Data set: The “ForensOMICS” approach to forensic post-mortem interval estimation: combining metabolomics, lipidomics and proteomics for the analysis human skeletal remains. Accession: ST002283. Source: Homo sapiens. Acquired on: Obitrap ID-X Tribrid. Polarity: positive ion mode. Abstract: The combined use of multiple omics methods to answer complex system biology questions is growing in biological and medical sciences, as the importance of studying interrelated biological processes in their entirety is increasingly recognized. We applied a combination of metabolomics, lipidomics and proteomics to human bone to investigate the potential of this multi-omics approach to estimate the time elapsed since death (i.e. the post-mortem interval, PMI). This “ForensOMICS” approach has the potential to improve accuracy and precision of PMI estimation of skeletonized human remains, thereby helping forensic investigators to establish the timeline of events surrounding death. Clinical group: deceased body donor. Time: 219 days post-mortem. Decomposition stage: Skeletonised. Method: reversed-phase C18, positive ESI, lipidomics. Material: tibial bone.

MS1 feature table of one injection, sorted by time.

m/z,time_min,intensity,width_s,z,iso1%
1080.7957,0.28,5.1e5,6,-,-
878.6393,0.28,5.0e5,16,-,-
992.7432,0.28,5.0e5,7,-,-
904.6911,0.28,5.0e5,9,-,-
793.0632,0.28,3.7e5,5,-,-
642.5144,0.28,3.3e5,8,-,-
651.4833,0.28,3.2e5,5,-,-
949.7212,0.28,3.1e5,8,-,-
740.0372,0.28,2.8e5,4,-,-
968.1647,0.28,2.6e5,4,-,-
509.6984,0.28,2.6e5,8,-,-
568.4777,0.28,2.5e5,7,-,-
718.0242,0.28,1.8e5,18,-,-
651.7894,0.28,1.8e5,32,-,-
607.4287,0.38,4.6e5,23,-,-
630.4755,0.40,1.7e5,3,-,-
858.0991,0.40,8.1e5,3,-,-
843.5818,0.40,5.2e5,3,-,-
902.1256,0.40,4.8e5,3,-,-
1036.7694,0.40,4.7e5,2,1,57
528.4057,0.40,4.4e5,2,-,-
1008.7376,0.40,4.0e5,2,-,-
760.5774,0.40,3.8e5,2,-,-
887.6080,0.40,3.7e5,2,-,-
923.6368,0.40,3.5e5,2,-,-
690.9954,0.40,3.1e5,2,-,-
964.7121,0.40,3.0e5,3,-,-
905.6939,0.40,2.9e5,3,-,-
946.1511,0.40,2.9e5,3,-,-
1125.8253,0.40,2.8e5,3,-,-
861.6682,0.40,2.5e5,3,-,-
674.4995,0.40,2.4e5,3,-,-
651.9851,0.40,2.3e5,5,-,-
554.3917,0.40,2.3e5,12,-,-
708.4886,0.40,2.2e5,4,-,-
666.1307,0.40,2.0e5,3,3,113
783.5614,0.40,1.7e5,4,-,-
681.1403,0.40,1.7e5,4,-,-
575.4124,0.40,1.7e5,2,-,-
773.6166,0.40,1.6e5,5,-,-
904.8290,0.55,2.7e5,5,-,-
793.0633,0.56,2.7e5,5,-,-
627.4357,0.56,2.0e5,6,-,-
887.6084,0.56,2.0e5,5,-,-
1184.8425,0.56,1.8e5,7,-,-
622.4393,0.67,2.9e5,30,-,-
484.4112,0.67,1.7e5,3,-,-
528.4368,0.80,1.9e5,6,-,-
578.7462,0.80,1.7e5,7,-,-
945.6498,0.92,2.0e5,21,-,-
861.6684,0.92,1.8e5,24,-,-
554.0587,0.96,3.0e5,22,-,-
554.4621,0.99,6.1e5,15,1,39
992.7434,0.99,5.2e5,9,-,-
524.4517,0.99,3.3e5,9,-,-
923.6362,0.99,3.3e5,3,1,75
453.3980,0.99,3.3e5,5,-,-
713.0090,0.99,3.0e5,5,-,-
480.4260,0.99,2.9e5,15,-,-
739.5355,0.99,2.8e5,3,-,-
612.4675,0.99,2.4e5,5,-,-
568.4411,0.99,2.4e5,3,-,-
783.5614,0.99,2.3e5,4,2,72
696.0110,0.99,2.3e5,5,-,-
392.3738,0.99,2.2e5,43,-,-
463.3428,0.99,2.1e5,9,-,-
673.9980,0.99,2.1e5,10,-,-
464.3733,0.99,1.9e5,3,-,-
651.4837,0.99,1.7e5,9,-,-
656.4530,0.99,1.7e5,5,-,-
849.5979,0.99,1.7e5,5,-,-
860.6647,1.13,5.2e5,5,-,-
598.0852,1.13,2.9e5,3,3,72
949.7206,1.13,2.8e5,8,-,-
993.7469,1.13,2.8e5,8,-,-
637.1137,1.13,2.5e5,6,-,-
686.5041,1.13,2.2e5,4,-,-
817.6423,1.13,2.1e5,2,-,-
684.5609,1.13,1.8e5,30,-,-
859.1016,1.13,1.8e5,5,-,-
968.1651,1.13,1.7e5,4,-,-
607.7630,1.18,3.1e5,8,-,-
718.5256,1.18,1.7e5,7,-,-
378.3211,1.18,1.6e5,13,-,-
598.4879,1.19,2.5e5,8,-,-
728.5872,1.19,1.9e5,21,-,-
583.4094,1.20,2.8e5,6,3,57
880.6133,1.22,3.0e5,7,-,-
779.0476,1.22,2.2e5,5,-,-
901.6235,1.23,3.6e5,35,-,-
924.1378,1.23,3.3e5,3,-,-
695.5096,1.23,1.9e5,8,-,-
525.0424,1.23,1.8e5,11,-,-
607.4570,1.23,1.8e5,8,-,-
539.7177,1.23,1.7e5,5,-,-
837.0889,1.23,1.7e5,6,-,-
509.6984,1.24,2.9e5,5,-,-
670.9784,1.32,2.0e5,3,-,-
513.8421,1.33,4.1e5,4,-,-
410.7879,1.33,3.0e5,4,-,-
427.8141,1.33,2.3e5,4,-,-
680.8049,1.36,1.8e5,15,-,-
744.5822,1.39,1.8e5,25,-,-
646.9690,1.40,2.2e5,3,-,-
519.3765,1.44,3.7e5,4,-,-
858.6007,1.44,3.5e5,11,-,-
641.7764,1.44,2.8e5,4,-,-
463.3426,1.44,2.5e5,2,-,-
611.7215,1.49,1.7e5,7,-,-
640.4033,1.50,2.8e5,7,3,158
567.0264,1.52,8.0e5,5,3,99
596.3774,1.52,6.4e5,6,3,119
625.7280,1.52,4.5e5,7,3,110
470.8513,1.52,2.4e5,3,-,-
655.0787,1.52,2.1e5,5,3,159
684.4298,1.52,2.1e5,3,-,-
557.0108,1.52,2.1e5,3,-,-
687.9330,1.53,8.0e5,6,1,19
493.9845,1.53,7.2e5,5,-,-
819.5094,1.53,7.1e5,4,2,79
478.9746,1.53,6.7e5,5,3,80
841.5220,1.53,6.3e5,5,2,68
611.0525,1.53,5.0e5,6,3,129
863.5348,1.53,4.7e5,4,2,91
666.4213,1.53,4.0e5,6,-,-
924.1386,1.53,3.6e5,2,-,-
885.5479,1.53,2.8e5,8,2,90
717.4382,1.53,2.5e5,5,-,-
772.6129,1.53,2.5e5,21,-,-
907.5612,1.53,2.4e5,4,-,-
922.6656,1.53,2.2e5,3,-,-
929.5744,1.53,2.2e5,4,-,-
642.1113,1.54,2.1e5,5,-,-
1169.8522,1.54,1.9e5,5,-,-
493.6502,1.55,6.9e5,7,-,-
738.4475,1.55,6.9e5,4,2,69
760.4603,1.55,4.2e5,5,2,57
732.4607,1.55,3.9e5,7,-,-
494.3188,1.55,3.3e5,5,-,-
782.4728,1.55,3.2e5,6,-,-
464.6336,1.55,3.1e5,7,-,-
651.3980,1.55,2.7e5,6,-,-
902.6271,1.55,2.2e5,4,-,-
527.6601,1.55,1.7e5,6,-,-
754.9755,1.55,1.6e5,3,-,-
599.3789,1.56,7.6e5,6,2,59
555.3525,1.56,6.5e5,5,-,-
577.8675,1.56,3.4e5,7,2,45
607.3715,1.56,2.8e5,5,-,-
629.3853,1.56,2.7e5,6,-,-
540.3293,1.59,7.1e5,5,2,51
577.3657,1.59,6.9e5,6,1,22
445.2877,1.59,5.3e5,5,2,39
533.3400,1.59,4.6e5,5,2,75
464.2992,1.59,4.1e5,7,-,-
489.3140,1.59,4.0e5,6,2,51
496.3036,1.59,4.0e5,3,2,45
673.4108,1.59,3.2e5,5,-,-
474.2907,1.59,3.1e5,3,2,78
370.7358,1.59,2.4e5,5,-,-
392.7485,1.59,2.1e5,3,-,-
421.2593,1.59,1.9e5,5,-,-
443.2722,1.59,1.7e5,6,-,-
518.3162,1.60,7.2e5,5,2,41
692.4049,1.60,6.6e5,5,1,39
740.4622,1.60,6.6e5,4,-,-
648.3791,1.60,6.4e5,6,1,24
604.3529,1.60,6.3e5,6,-,-
467.3006,1.60,6.3e5,3,2,58
511.3269,1.60,5.6e5,5,2,45
423.2750,1.60,5.3e5,4,-,-
549.3424,1.60,4.9e5,6,2,45
555.8545,1.60,4.5e5,5,-,-
449.6240,1.60,3.9e5,3,-,-
736.4318,1.60,3.5e5,6,1,45
780.4568,1.60,3.3e5,2,-,-
578.4127,1.60,2.8e5,3,-,-
784.4882,1.60,2.7e5,6,-,-
401.2619,1.60,2.6e5,4,-,-
401.7636,1.60,2.4e5,5,-,-
464.9678,1.60,2.3e5,6,-,-
828.5146,1.60,2.3e5,5,-,-
593.3686,1.60,2.3e5,8,-,-
615.3816,1.60,1.9e5,6,-,-
872.5406,1.60,1.9e5,5,-,-
465.2849,1.60,1.9e5,5,-,-
653.4132,1.63,4.1e5,6,-,-
483.8052,1.63,2.6e5,6,-,-
505.8182,1.63,2.5e5,6,2,40
527.8312,1.63,2.4e5,5,-,-
593.8707,1.63,2.0e5,4,-,-
921.6868,1.63,1.9e5,6,-,-
379.2487,1.63,1.9e5,5,-,-
571.3554,1.64,3.2e5,9,-,-
472.2748,1.64,1.9e5,4,-,-
560.3266,1.65,3.3e5,5,1,54
516.3011,1.65,2.8e5,5,-,-
483.3036,1.66,5.0e5,7,-,-
437.2358,1.66,4.8e5,4,1,44
505.3167,1.66,4.7e5,7,1,21
461.2908,1.66,4.5e5,6,2,62
371.2279,1.66,4.5e5,6,-,-
527.3295,1.66,3.9e5,7,-,-
416.2856,1.66,2.8e5,5,-,-
372.2597,1.66,2.8e5,3,-,-
446.2956,1.66,2.7e5,4,-,-
490.3215,1.66,2.4e5,6,-,-
417.2646,1.66,2.2e5,5,2,56
460.3119,1.66,1.9e5,5,-,-
586.2275,1.66,1.7e5,6,-,-
816.4939,1.67,6.8e5,5,-,-
860.5194,1.67,6.2e5,4,-,-
393.2102,1.67,5.5e5,3,-,-
904.5451,1.67,5.3e5,2,1,43
481.2620,1.67,4.8e5,3,-,-
525.2876,1.67,4.0e5,3,-,-
443.3357,1.67,3.7e5,5,-,-
575.4127,1.67,3.4e5,3,-,-
930.4234,1.67,3.2e5,7,-,-
531.3865,1.67,3.0e5,8,-,-
402.2697,1.67,2.6e5,4,-,-
733.9536,1.67,2.4e5,5,-,-
663.4590,1.67,2.2e5,3,-,-
473.3448,1.67,2.1e5,9,-,-
504.3377,1.67,1.8e5,5,-,-
397.2083,1.67,1.7e5,4,-,-
534.3459,1.67,1.7e5,9,-,-
561.3970,1.67,1.7e5,5,-,-
1016.4604,1.68,1.8e5,9,2,157
1145.5164,1.69,1.9e5,5,2,112
453.3439,1.69,1.9e5,5,-,-
468.2491,1.70,7.9e5,6,-,-
596.3637,1.70,7.3e5,5,1,28
711.4393,1.70,7.2e5,3,2,86
490.1974,1.70,6.5e5,6,1,33
729.4451,1.70,5.2e5,4,-,-
439.2775,1.70,4.9e5,6,-,-
552.3374,1.70,4.8e5,5,-,-
844.3875,1.70,4.2e5,4,2,74
930.9253,1.70,4.0e5,4,-,-
733.4517,1.70,3.7e5,7,-,-
1184.7123,1.70,3.5e5,6,1,77
973.4426,1.70,3.4e5,5,2,79
807.4965,1.70,3.3e5,5,-,-
1102.9993,1.70,3.2e5,3,-,-
817.4971,1.70,3.0e5,6,-,-
801.3692,1.70,3.0e5,3,2,114
785.4872,1.70,3.0e5,6,-,-
887.4053,1.70,2.7e5,9,2,130
476.2876,1.70,2.7e5,3,-,-
377.1803,1.70,2.5e5,3,-,-
1059.4776,1.70,2.4e5,3,-,-
755.9659,1.70,2.2e5,4,-,-
358.2437,1.70,2.2e5,5,-,-
399.3083,1.70,2.1e5,3,-,-
830.0123,1.70,1.9e5,4,-,-
355.1977,1.70,1.9e5,7,-,-
428.2493,1.70,1.8e5,7,-,-
432.2616,1.70,1.7e5,6,-,-
512.1785,1.70,1.7e5,2,-,-
861.6686,1.70,1.7e5,5,-,-
668.9830,1.70,1.6e5,5,-,-
508.3111,1.73,3.0e5,6,-,-
785.9850,1.74,2.6e5,6,-,-
452.2541,1.74,2.4e5,6,-,-
469.2529,1.74,2.3e5,7,-,-
1013.5630,1.74,1.7e5,3,-,-
464.2852,1.74,1.6e5,7,-,-
834.5098,1.76,7.2e5,6,-,-
778.0448,1.76,6.8e5,6,-,-
741.4561,1.76,6.0e5,3,2,59
814.5736,1.76,5.9e5,3,-,-
719.4434,1.76,5.7e5,5,2,96
1140.6863,1.76,5.4e5,5,1,76
1036.7681,1.76,4.9e5,2,1,50
853.4326,1.76,4.8e5,4,-,-
688.4383,1.76,4.3e5,6,-,-
865.5947,1.76,4.0e5,2,-,-
763.4684,1.76,3.9e5,5,2,88
698.4334,1.76,3.9e5,7,-,-
878.6391,1.76,3.9e5,5,-,-
897.4594,1.76,3.6e5,5,-,-
487.3606,1.76,3.5e5,5,-,-
905.6934,1.76,3.1e5,2,-,-
852.0432,1.76,3.0e5,8,-,-
793.4335,1.76,2.9e5,3,-,-
837.4585,1.76,2.8e5,3,-,-
483.8781,1.76,2.7e5,4,-,-
619.4384,1.76,2.7e5,8,-,-
941.4837,1.76,2.5e5,4,-,-
654.9091,1.76,2.5e5,7,-,-
1096.7902,1.76,2.5e5,6,-,-
383.2695,1.76,2.3e5,6,-,-
815.0764,1.76,2.3e5,8,-,-
1158.7033,1.76,2.2e5,8,-,-
624.8911,1.76,2.2e5,6,-,-
634.4234,1.76,2.2e5,5,-,-
690.9957,1.76,2.2e5,6,-,-
804.5665,1.76,2.2e5,7,-,-
925.5115,1.76,2.1e5,3,-,-
602.8779,1.76,2.1e5,5,-,-
873.5556,1.76,1.9e5,4,-,-
835.6215,1.76,1.9e5,3,-,-
887.6070,1.76,1.9e5,5,-,-
420.2595,1.76,1.8e5,3,-,-
598.0850,1.76,1.8e5,4,-,-
708.4901,1.76,1.7e5,9,-,-
553.3397,1.76,1.7e5,5,-,-
816.5326,1.77,2.2e5,4,2,144
482.7954,1.77,1.7e5,8,-,-
807.5164,1.78,6.7e5,7,1,39
360.1494,1.78,5.6e5,4,-,-
764.4707,1.78,4.3e5,6,-,-
765.3811,1.78,3.8e5,4,-,-
880.6134,1.78,2.8e5,5,-,-
721.3551,1.78,2.8e5,4,-,-
610.8830,1.78,2.6e5,7,-,-
809.4063,1.78,2.6e5,7,-,-
851.5406,1.78,2.5e5,6,1,65
591.3867,1.78,2.4e5,5,-,-
446.1597,1.78,2.1e5,6,-,-
793.0629,1.78,2.0e5,7,-,-
946.1526,1.78,1.9e5,4,-,-
430.1646,1.78,1.8e5,5,-,-
429.3183,1.78,1.7e5,11,-,-
492.8139,1.78,1.7e5,5,-,-
785.5029,1.79,5.7e5,6,2,92
566.8571,1.79,3.2e5,7,-,-
866.0966,1.79,3.0e5,10,-,-
460.7826,1.79,3.0e5,4,-,-
438.7693,1.79,2.8e5,6,-,-
778.4848,1.79,2.8e5,7,1,56
749.4071,1.79,1.9e5,5,-,-
835.5143,1.79,1.8e5,5,-,-
528.4361,1.79,1.6e5,8,-,-
837.2076,1.81,5.6e5,6,1,68
672.4440,1.81,4.0e5,7,-,-
588.8699,1.81,2.7e5,7,-,-
734.4592,1.81,2.7e5,8,-,-
793.4895,1.81,2.3e5,6,-,-
474.1545,1.81,2.0e5,7,-,-
668.9830,1.81,1.7e5,11,-,-
829.5288,1.82,3.5e5,8,2,96
765.4721,1.82,1.8e5,5,-,-
636.4447,1.83,3.2e5,8,-,-
808.0180,1.83,3.0e5,9,-,-
453.3191,1.85,2.0e5,5,-,-
741.4776,1.86,7.6e5,7,2,74
1156.6964,1.86,7.4e5,8,1,63
858.6005,1.86,3.3e5,13,-,-
946.1518,1.86,2.5e5,19,-,-
822.5716,1.86,2.2e5,4,-,-
554.3915,1.86,1.8e5,13,-,-
480.2955,1.87,7.8e5,5,-,-
505.8910,1.87,7.8e5,4,-,-
705.4362,1.87,7.6e5,7,2,110
563.4026,1.87,7.3e5,2,-,-
366.2066,1.87,5.5e5,3,-,-
653.4270,1.87,5.5e5,4,-,-
380.3374,1.87,5.0e5,36,-,-
651.4547,1.87,4.8e5,2,-,-
402.2276,1.87,4.8e5,5,-,-
672.4885,1.87,4.6e5,4,-,-
439.3317,1.87,4.4e5,4,1,33
622.4387,1.87,4.3e5,6,-,-
771.4738,1.87,4.1e5,3,-,-
749.9637,1.87,3.6e5,10,-,-
901.6236,1.87,3.5e5,9,-,-
616.9585,1.87,3.5e5,5,-,-
580.4288,1.87,3.2e5,6,-,-
627.1009,1.87,2.6e5,8,-,-
793.9891,1.87,2.4e5,3,-,-
714.4539,1.87,2.3e5,5,-,-
382.2955,1.87,2.2e5,7,-,-
607.7634,1.87,2.2e5,8,-,-
356.3522,1.87,2.1e5,4,-,-
598.4176,1.87,2.1e5,6,-,-
485.3557,1.87,2.1e5,8,-,-
674.5029,1.87,2.0e5,7,-,-
675.4399,1.88,6.0e5,5,2,66
690.9949,1.88,1.6e5,4,-,-
762.4901,1.89,5.3e5,4,-,-
631.4144,1.89,2.8e5,5,-,-
490.8005,1.89,2.2e5,8,-,-
814.1652,1.89,1.7e5,7,-,-
531.3869,1.90,2.8e5,8,-,-
587.3880,1.90,2.6e5,5,-,-
568.3994,1.91,4.0e5,2,-,-
653.9286,1.91,3.7e5,6,-,-
436.2694,1.91,3.0e5,3,-,-
887.6078,1.91,2.0e5,8,-,-
455.2874,1.91,1.9e5,5,-,-
735.0215,1.91,1.9e5,7,-,-
963.6573,1.91,1.9e5,4,-,-
510.4360,1.92,5.2e5,3,-,-
869.4435,1.92,4.7e5,3,-,-
809.4434,1.92,4.5e5,3,-,-
878.6396,1.92,4.4e5,3,-,-
825.4176,1.92,4.3e5,3,-,-
853.4688,1.92,4.0e5,2,-,-
